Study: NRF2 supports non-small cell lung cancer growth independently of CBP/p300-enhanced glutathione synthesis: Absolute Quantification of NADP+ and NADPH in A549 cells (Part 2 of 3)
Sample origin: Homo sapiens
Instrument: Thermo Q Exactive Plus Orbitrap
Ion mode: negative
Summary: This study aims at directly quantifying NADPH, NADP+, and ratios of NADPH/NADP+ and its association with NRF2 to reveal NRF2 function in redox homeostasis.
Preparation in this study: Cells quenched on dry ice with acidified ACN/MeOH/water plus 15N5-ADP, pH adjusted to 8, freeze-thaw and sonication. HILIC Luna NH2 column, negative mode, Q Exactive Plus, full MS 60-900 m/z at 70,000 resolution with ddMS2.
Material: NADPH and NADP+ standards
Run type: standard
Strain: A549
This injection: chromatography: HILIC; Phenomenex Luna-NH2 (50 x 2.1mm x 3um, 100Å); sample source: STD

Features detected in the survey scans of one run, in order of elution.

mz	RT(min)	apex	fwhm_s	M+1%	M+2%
68.996	9.04	1.2e5	11	-	-
155.947	9.05	1.5e6	2	-	-
132.982	9.05	4.7e5	3	-	-
172.966	9.06	6.8e4	8	-	-
94.981	9.06	1.0e6	1	-	-
156.944	9.08	1.1e6	4	-	-
61.988	9.08	1.0e6	6	-	-
132.982	9.08	4.7e5	3	-	-
76.970	9.08	3.2e5	5	-	-
141.012	9.08	2.9e5	5	-	-
73.030	9.10	4.2e5	11	-	-
73.030	9.11	4.0e5	3	-	-
142.018	9.12	2.7e4	6	-	-
175.043	9.13	1.0e6	13	-	-
172.966	9.13	7.0e4	3	-	-
94.981	9.13	1.1e6	5	-	-
132.982	9.13	4.8e5	3	2	-
143.021	9.13	3.3e5	6	-	-
216.982	9.14	3.3e4	11	-	-
99.926	9.14	7.8e4	41	-	-
414.985	9.15	5.3e4	99	-	-
141.012	9.17	3.0e5	13	-	-
172.967	9.17	6.1e4	1	-	-
243.033	9.18	4.2e4	6	-	-
726.966	9.18	4.2e4	32	-	-
141.012	9.19	3.1e5	14	-	-
172.965	9.19	5.9e4	3	-	-
217.037	9.19	2.6e4	5	-	-
94.981	9.19	1.1e6	3	-	-
61.988	9.19	9.6e5	3	-	-
76.970	9.20	2.8e5	2	-	-
172.952	9.21	7.8e4	11	-	-
117.020	9.21	6.5e4	37	-	-
216.972	9.21	2.9e4	6	-	-
155.947	9.22	1.5e6	2	-	-
156.944	9.22	1.0e6	2	-	-
76.970	9.22	3.3e5	9	-	-
94.981	9.23	1.1e6	4	-	-
99.007	9.23	2.3e5	7	-	-
155.947	9.25	1.5e6	2	-	-
